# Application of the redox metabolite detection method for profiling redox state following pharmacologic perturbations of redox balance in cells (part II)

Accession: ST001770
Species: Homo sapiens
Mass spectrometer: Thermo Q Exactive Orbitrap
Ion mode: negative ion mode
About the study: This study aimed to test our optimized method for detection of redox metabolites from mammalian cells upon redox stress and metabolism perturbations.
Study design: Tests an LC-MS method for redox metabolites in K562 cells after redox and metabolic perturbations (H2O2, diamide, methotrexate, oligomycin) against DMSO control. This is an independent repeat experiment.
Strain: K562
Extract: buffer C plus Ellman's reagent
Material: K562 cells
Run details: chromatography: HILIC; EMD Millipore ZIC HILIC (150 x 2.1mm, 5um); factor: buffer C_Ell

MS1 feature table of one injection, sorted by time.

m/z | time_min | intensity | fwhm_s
247.976 | 10.07 | 9.2e4 | 12
231.998 | 10.07 | 8.2e4 | 13
143.072 | 10.07 | 7.8e4 | 39
152.036 | 10.07 | 7.0e4 | 32
275.014 | 10.07 | 6.2e4 | 9
289.995 | 10.09 | 4.5e5 | 10
298.070 | 10.09 | 2.8e5 | 12
274.105 | 10.09 | 2.8e5 | 12
403.054 | 10.09 | 9.6e4 | 9
88.041 | 10.10 | 8.8e5 | 26
632.103 | 10.10 | 8.6e5 | 9
232.011 | 10.10 | 7.3e5 | 13
120.981 | 10.10 | 6.6e5 | 13
130.062 | 10.10 | 4.1e5 | 13
843.143 | 10.10 | 3.1e5 | 9
443.048 | 10.10 | 2.6e5 | 11
211.026 | 10.10 | 2.5e5 | 11
152.989 | 10.10 | 2.5e5 | 32
654.085 | 10.10 | 1.8e5 | 10
176.936 | 10.10 | 1.7e5 | 9
815.171 | 10.10 | 1.5e5 | 9
102.970 | 10.10 | 1.1e5 | 11
164.072 | 10.10 | 1.1e5 | 58
501.031 | 10.10 | 1.1e5 | 10
171.067 | 10.10 | 9.0e4 | 32
265.986 | 10.10 | 8.0e4 | 9
865.124 | 10.10 | 7.9e4 | 9
377.035 | 10.10 | 7.2e4 | 11
218.104 | 10.10 | 6.5e4 | 32
323.029 | 10.14 | 4.4e5 | 13
817.114 | 10.14 | 2.3e5 | 13
129.092 | 10.14 | 1.8e5 | 186
494.048 | 10.14 | 1.4e5 | 11
232.946 | 10.14 | 1.4e5 | 17
755.081 | 10.14 | 1.3e5 | 15
313.129 | 10.14 | 1.1e5 | 10
484.075 | 10.14 | 9.7e4 | 10
449.071 | 10.14 | 9.1e4 | 14
121.041 | 10.14 | 7.4e4 | 48
261.038 | 10.14 | 6.7e4 | 9
158.926 | 10.14 | 6.6e4 | 11
73.030 | 10.17 | 6.4e5 | 24
839.099 | 10.17 | 2.6e5 | 11
202.072 | 10.17 | 2.3e5 | 19
290.088 | 10.17 | 2.1e5 | 10
380.027 | 10.17 | 1.8e5 | 7
824.180 | 10.17 | 1.2e5 | 11
277.960 | 10.17 | 1.1e5 | 13
203.068 | 10.17 | 7.2e4 | 15
166.044 | 10.17 | 7.0e4 | 39
151.521 | 10.17 | 6.8e4 | 11
170.997 | 10.17 | 6.1e4 | 19
483.076 | 10.17 | 5.9e4 | 10
185.155 | 10.17 | 5.9e4 | 37
278.948 | 10.19 | 9.6e5 | 13
345.024 | 10.19 | 5.0e5 | 11
143.108 | 10.21 | 7.3e5 | 114
379.029 | 10.21 | 5.9e5 | 10
338.989 | 10.21 | 3.8e5 | 6
322.045 | 10.21 | 3.3e5 | 12
377.014 | 10.21 | 2.4e5 | 9
80.965 | 10.21 | 2.4e5 | 30
186.953 | 10.21 | 1.5e5 | 17
465.066 | 10.21 | 1.4e5 | 10
789.145 | 10.21 | 1.1e5 | 19
111.020 | 10.21 | 1.1e5 | 26
447.942 | 10.21 | 9.5e4 | 6
197.996 | 10.21 | 9.1e4 | 15
277.928 | 10.21 | 8.1e4 | 13
193.035 | 10.21 | 7.9e4 | 9
335.017 | 10.21 | 7.4e4 | 15
181.014 | 10.21 | 6.8e4 | 37
709.179 | 10.21 | 6.5e4 | 11
563.070 | 10.21 | 6.0e4 | 13
628.060 | 10.25 | 5.4e5 | 13
114.056 | 10.25 | 3.9e5 | 123
258.039 | 10.25 | 3.6e5 | 10
260.024 | 10.25 | 3.1e5 | 15
386.067 | 10.25 | 1.3e5 | 19
171.103 | 10.25 | 1.3e5 | 152
168.013 | 10.25 | 1.2e5 | 39
425.039 | 10.25 | 1.0e5 | 6
154.014 | 10.25 | 7.2e4 | 19
254.698 | 10.25 | 5.8e4 | 7
635.126 | 10.27 | 6.6e4 | 13
115.077 | 10.28 | 3.8e5 | 239
155.000 | 10.28 | 1.0e5 | 15
212.003 | 10.28 | 7.6e4 | 41
820.088 | 10.28 | 6.6e4 | 13
185.082 | 10.28 | 6.2e4 | 41
288.918 | 10.28 | 5.7e4 | 22
382.551 | 10.32 | 2.0e5 | 12
384.051 | 10.32 | 1.5e5 | 18
866.131 | 10.32 | 8.8e4 | 15
443.014 | 10.32 | 8.4e4 | 12
233.078 | 10.34 | 7.9e4 | 13
275.032 | 10.34 | 7.1e4 | 9
419.069 | 10.35 | 5.0e5 | 18
191.029 | 10.35 | 9.3e4 | 13
197.996 | 10.35 | 8.6e4 | 17
432.560 | 10.35 | 7.1e4 | 7
124.040 | 10.35 | 6.2e4 | 35
239.017 | 10.39 | 6.6e5 | 11
343.029 | 10.39 | 1.9e5 | 11
130.999 | 10.39 | 1.4e5 | 20
235.122 | 10.39 | 1.3e5 | 30
347.041 | 10.39 | 1.3e5 | 10
281.028 | 10.39 | 1.2e5 | 12
439.051 | 10.39 | 1.1e5 | 14
263.097 | 10.39 | 9.0e4 | 22
511.964 | 10.39 | 9.0e4 | 19
441.051 | 10.39 | 8.7e4 | 13
374.087 | 10.39 | 7.3e4 | 13
251.018 | 10.39 | 7.2e4 | 9
94.993 | 10.39 | 6.0e4 | 30
421.040 | 10.41 | 2.8e5 | 14
405.030 | 10.41 | 2.0e5 | 12
380.048 | 10.41 | 1.0e5 | 14
152.981 | 10.43 | 3.5e5 | 17
489.994 | 10.43 | 1.9e5 | 23
295.886 | 10.43 | 1.8e5 | 32
504.010 | 10.43 | 1.6e5 | 13
297.883 | 10.43 | 1.5e5 | 29
425.004 | 10.43 | 1.4e5 | 22
213.002 | 10.43 | 1.2e5 | 13
105.038 | 10.43 | 1.1e5 | 11
88.012 | 10.43 | 9.5e4 | 28
112.012 | 10.43 | 8.8e4 | 24
361.039 | 10.43 | 8.5e4 | 12
169.099 | 10.43 | 7.8e4 | 45
305.052 | 10.43 | 6.6e4 | 17
175.017 | 10.43 | 6.4e4 | 9
156.943 | 10.43 | 6.2e4 | 17
166.996 | 10.43 | 6.1e4 | 9
260.999 | 10.43 | 5.8e4 | 11
99.009 | 10.46 | 9.4e5 | 22
140.012 | 10.46 | 2.7e5 | 15
213.982 | 10.46 | 2.5e5 | 73
231.028 | 10.46 | 1.2e5 | 13
142.999 | 10.46 | 9.4e4 | 45
399.043 | 10.46 | 8.5e4 | 9
421.025 | 10.46 | 8.2e4 | 10
266.088 | 10.46 | 6.2e4 | 10
260.089 | 10.46 | 5.7e4 | 30
228.997 | 10.48 | 1.5e5 | 11
391.034 | 10.50 | 3.3e5 | 7
310.979 | 10.50 | 1.5e5 | 6
248.979 | 10.50 | 1.3e5 | 6
437.035 | 10.50 | 1.2e5 | 11
230.968 | 10.50 | 1.0e5 | 6
197.979 | 10.50 | 9.5e4 | 24
311.982 | 10.50 | 7.3e4 | 13
417.053 | 10.50 | 6.5e4 | 9
274.141 | 10.50 | 5.8e4 | 11
92.022 | 10.50 | 5.8e4 | 52
409.044 | 10.52 | 4.9e5 | 5
407.028 | 10.52 | 3.9e5 | 5
425.039 | 10.52 | 3.2e5 | 5
427.055 | 10.52 | 2.4e5 | 6
239.035 | 10.52 | 1.4e5 | 11
406.033 | 10.52 | 1.2e5 | 8
408.048 | 10.52 | 1.2e5 | 5
326.974 | 10.52 | 1.0e5 | 4
424.041 | 10.52 | 8.7e4 | 15
408.957 | 10.52 | 8.6e4 | 4
390.037 | 10.52 | 7.0e4 | 7
440.999 | 10.52 | 5.9e4 | 14
227.033 | 10.54 | 2.1e5 | 12
423.023 | 10.54 | 2.1e5 | 4
453.994 | 10.54 | 1.8e5 | 10
336.888 | 10.54 | 1.6e5 | 7
303.049 | 10.54 | 1.1e5 | 12
520.965 | 10.54 | 1.0e5 | 3
446.948 | 10.54 | 8.0e4 | 6
330.871 | 10.54 | 7.5e4 | 21
245.007 | 10.54 | 6.1e4 | 10
422.027 | 10.54 | 6.0e4 | 6
595.950 | 10.54 | 6.0e4 | 15
326.989 | 10.56 | 6.2e5 | 8
388.066 | 10.56 | 6.0e4 | 7
288.997 | 10.57 | 9.0e5 | 12
105.019 | 10.57 | 7.7e5 | 20
307.008 | 10.57 | 4.5e5 | 25
133.014 | 10.57 | 2.2e5 | 7
409.960 | 10.57 | 1.6e5 | 10
304.992 | 10.57 | 1.6e5 | 11
405.983 | 10.57 | 1.4e5 | 13
308.006 | 10.57 | 1.3e5 | 13
473.081 | 10.57 | 7.8e4 | 15
136.962 | 10.57 | 6.5e4 | 13
232.894 | 10.57 | 6.2e4 | 6
448.912 | 10.57 | 5.7e4 | 9
343.949 | 10.61 | 7.2e5 | 10
532.843 | 10.61 | 2.9e5 | 17
152.989 | 10.61 | 2.1e5 | 20
402.996 | 10.61 | 1.8e5 | 11
502.952 | 10.61 | 1.8e5 | 13
103.004 | 10.61 | 1.7e5 | 13
475.990 | 10.61 | 1.7e5 | 14
250.972 | 10.61 | 1.6e5 | 12
280.036 | 10.61 | 1.4e5 | 14
308.058 | 10.61 | 1.4e5 | 17
228.028 | 10.61 | 1.2e5 | 21
322.045 | 10.61 | 1.2e5 | 12
316.910 | 10.61 | 9.1e4 | 10
296.895 | 10.61 | 8.4e4 | 17
414.887 | 10.61 | 7.7e4 | 12
210.018 | 10.61 | 7.2e4 | 9
136.950 | 10.61 | 7.0e4 | 9
378.013 | 10.61 | 6.8e4 | 17
556.789 | 10.61 | 6.3e4 | 12
253.218 | 10.61 | 6.0e4 | 7
586.855 | 10.63 | 1.2e5 | 9
390.901 | 10.64 | 8.2e5 | 14
198.918 | 10.64 | 3.9e5 | 22
526.824 | 10.64 | 2.8e5 | 11
412.871 | 10.64 | 2.7e5 | 17
194.957 | 10.64 | 2.6e5 | 17
174.947 | 10.64 | 2.6e5 | 24
118.952 | 10.64 | 2.4e5 | 17
624.804 | 10.64 | 1.8e5 | 14
294.928 | 10.64 | 1.7e5 | 18
478.922 | 10.64 | 1.5e5 | 15
241.012 | 10.64 | 1.3e5 | 10
514.826 | 10.64 | 1.2e5 | 10
608.838 | 10.64 | 1.2e5 | 12
428.847 | 10.64 | 1.2e5 | 17
573.968 | 10.64 | 9.6e4 | 14
154.015 | 10.64 | 8.4e4 | 28
154.981 | 10.64 | 8.2e4 | 11
576.900 | 10.64 | 8.1e4 | 9
223.056 | 10.64 | 7.7e4 | 14
330.880 | 10.64 | 7.1e4 | 16
320.979 | 10.64 | 6.5e4 | 7
380.946 | 10.64 | 6.3e4 | 11
510.861 | 10.66 | 3.6e5 | 14
534.805 | 10.66 | 2.3e5 | 13
632.785 | 10.66 | 7.2e4 | 14
316.869 | 10.66 | 6.3e4 | 11
610.803 | 10.68 | 4.8e5 | 12
178.940 | 10.68 | 3.6e5 | 17
488.878 | 10.68 | 3.0e5 | 13
630.822 | 10.68 | 2.5e5 | 14
96.960 | 10.68 | 1.9e5 | 13
436.829 | 10.68 | 1.8e5 | 13
513.824 | 10.68 | 1.8e5 | 12
401.017 | 10.68 | 1.8e5 | 17
338.990 | 10.68 | 1.1e5 | 23
155.000 | 10.68 | 9.8e4 | 20
96.964 | 10.68 | 8.7e4 | 11
393.013 | 10.68 | 7.9e4 | 11
302.968 | 10.68 | 7.0e4 | 6
431.037 | 10.68 | 6.6e4 | 9
654.766 | 10.68 | 6.3e4 | 15
319.037 | 10.70 | 2.8e5 | 11
194.937 | 10.72 | 3.4e5 | 19
434.865 | 10.72 | 2.6e5 | 20
269.027 | 10.72 | 1.9e5 | 9
728.798 | 10.72 | 1.2e5 | 11
554.825 | 10.72 | 8.1e4 | 9
578.961 | 10.72 | 6.3e4 | 16
223.002 | 10.72 | 6.3e4 | 6
414.869 | 10.72 | 5.9e4 | 4
275.022 | 10.75 | 6.7e5 | 5
349.023 | 10.75 | 2.4e5 | 10
314.994 | 10.75 | 2.0e5 | 5
319.012 | 10.75 | 1.9e5 | 6
112.988 | 10.75 | 1.9e5 | 15
398.887 | 10.75 | 1.7e5 | 15
476.959 | 10.75 | 1.7e5 | 17
351.038 | 10.75 | 1.6e5 | 4
274.026 | 10.75 | 1.4e5 | 5
119.017 | 10.75 | 1.3e5 | 9
333.028 | 10.75 | 1.3e5 | 10
230.991 | 10.75 | 1.1e5 | 15
852.115 | 10.75 | 1.1e5 | 9
74.991 | 10.75 | 1.0e5 | 161
496.864 | 10.75 | 8.3e4 | 9
276.980 | 10.75 | 7.7e4 | 9
348.027 | 10.75 | 7.5e4 | 6
382.551 | 10.75 | 7.3e4 | 11
459.907 | 10.75 | 7.2e4 | 6
309.047 | 10.75 | 7.1e4 | 9
364.946 | 10.75 | 7.0e4 | 9
374.997 | 10.75 | 7.0e4 | 14
238.977 | 10.75 | 5.9e4 | 9
464.045 | 10.75 | 5.8e4 | 17
238.013 | 10.77 | 2.1e5 | 12
409.147 | 10.77 | 1.8e5 | 13
395.028 | 10.77 | 7.1e4 | 13
177.004 | 10.79 | 7.5e5 | 17
266.968 | 10.79 | 6.3e5 | 13
299.015 | 10.79 | 4.9e5 | 13
179.048 | 10.79 | 4.4e5 | 11
125.024 | 10.79 | 4.0e5 | 15
141.020 | 10.79 | 4.0e5 | 13
193.036 | 10.79 | 2.4e5 | 15
236.903 | 10.79 | 2.4e5 | 12
96.973 | 10.79 | 2.1e5 | 17
133.019 | 10.79 | 1.9e5 | 11
423.162 | 10.79 | 1.8e5 | 17
403.556 | 10.79 | 1.7e5 | 7
454.977 | 10.79 | 1.7e5 | 20
574.937 | 10.79 | 1.6e5 | 18
72.993 | 10.79 | 1.5e5 | 9
222.064 | 10.79 | 1.5e5 | 13
377.014 | 10.79 | 1.4e5 | 13
378.982 | 10.79 | 1.4e5 | 16
387.118 | 10.79 | 1.3e5 | 12
142.999 | 10.79 | 1.2e5 | 9
379.070 | 10.79 | 1.2e5 | 10
110.025 | 10.79 | 1.1e5 | 39
225.062 | 10.79 | 1.1e5 | 6
239.078 | 10.79 | 1.0e5 | 6
335.990 | 10.79 | 1.0e5 | 9
451.050 | 10.79 | 8.9e4 | 11
298.024 | 10.79 | 8.8e4 | 6
145.062 | 10.79 | 8.1e4 | 15
398.957 | 10.79 | 8.0e4 | 9
314.980 | 10.79 | 7.6e4 | 13
263.039 | 10.79 | 7.6e4 | 6
379.029 | 10.79 | 7.2e4 | 9
290.982 | 10.79 | 6.8e4 | 4
96.979 | 10.79 | 6.5e4 | 19
409.100 | 10.79 | 6.2e4 | 6
359.120 | 10.81 | 3.3e5 | 9
321.064 | 10.81 | 1.3e5 | 10
312.978 | 10.81 | 1.0e5 | 14
94.981 | 10.82 | 9.9e5 | 17
273.002 | 10.82 | 6.0e5 | 12
254.914 | 10.82 | 5.9e5 | 11
625.949 | 10.82 | 5.5e5 | 4
334.880 | 10.82 | 4.9e5 | 20
311.169 | 10.82 | 3.6e5 | 15
201.038 | 10.82 | 3.3e5 | 13
285.997 | 10.82 | 2.7e5 | 11
339.201 | 10.82 | 1.7e5 | 23
519.052 | 10.82 | 1.7e5 | 10
467.046 | 10.82 | 1.6e5 | 15
177.041 | 10.82 | 1.4e5 | 13
143.035 | 10.82 | 1.4e5 | 15
166.044 | 10.82 | 1.3e5 | 11
361.019 | 10.82 | 1.2e5 | 11
226.013 | 10.82 | 1.2e5 | 7
323.063 | 10.82 | 1.2e5 | 15
106.023 | 10.82 | 1.1e5 | 17
370.979 | 10.82 | 1.1e5 | 10
821.896 | 10.82 | 9.2e4 | 15
429.021 | 10.82 | 8.5e4 | 9
604.970 | 10.82 | 8.0e4 | 13
236.042 | 10.82 | 7.9e4 | 10
494.976 | 10.82 | 7.8e4 | 13
189.004 | 10.82 | 7.4e4 | 11
674.930 | 10.82 | 6.4e4 | 14
410.955 | 10.82 | 6.0e4 | 9
422.231 | 10.82 | 6.0e4 | 22
414.860 | 10.82 | 5.9e4 | 8
410.485 | 10.82 | 5.8e4 | 10
312.464 | 10.84 | 3.7e5 | 9
395.065 | 10.84 | 2.2e5 | 13
397.080 | 10.84 | 2.1e5 | 11
395.969 | 10.84 | 1.3e5 | 41
345.024 | 10.84 | 6.3e4 | 7
121.030 | 10.86 | 9.0e5 | 19
723.915 | 10.86 | 5.4e5 | 19
708.026 | 10.86 | 3.6e5 | 11
325.185 | 10.86 | 3.2e5 | 16
220.179 | 10.86 | 2.5e5 | 187
342.523 | 10.86 | 2.1e5 | 6
492.943 | 10.86 | 1.9e5 | 16
353.508 | 10.86 | 1.8e5 | 7
159.030 | 10.86 | 1.8e5 | 17
271.464 | 10.86 | 1.7e5 | 13
235.014 | 10.86 | 1.7e5 | 13
270.986 | 10.86 | 1.6e5 | 10
739.893 | 10.86 | 1.6e5 | 24
195.051 | 10.86 | 1.5e5 | 15
365.054 | 10.86 | 1.4e5 | 9
435.055 | 10.86 | 1.4e5 | 9
199.001 | 10.86 | 1.3e5 | 9
118.999 | 10.86 | 1.2e5 | 11
215.033 | 10.86 | 1.2e5 | 13
437.178 | 10.86 | 1.2e5 | 14
837.873 | 10.86 | 1.2e5 | 15
254.698 | 10.86 | 1.1e5 | 15
297.153 | 10.86 | 1.1e5 | 15
394.068 | 10.86 | 1.1e5 | 10
351.058 | 10.86 | 1.0e5 | 11
205.160 | 10.86 | 9.7e4 | 109
275.041 | 10.86 | 9.2e4 | 9
264.952 | 10.86 | 9.1e4 | 7
285.019 | 10.86 | 8.9e4 | 9
396.962 | 10.86 | 8.7e4 | 17
371.067 | 10.86 | 6.7e4 | 9
682.919 | 10.86 | 6.6e4 | 11
103.999 | 10.86 | 6.2e4 | 59
298.047 | 10.86 | 5.9e4 | 6
361.453 | 10.86 | 5.9e4 | 6
549.063 | 10.88 | 9.8e4 | 10
625.939 | 10.90 | 9.3e5 | 11
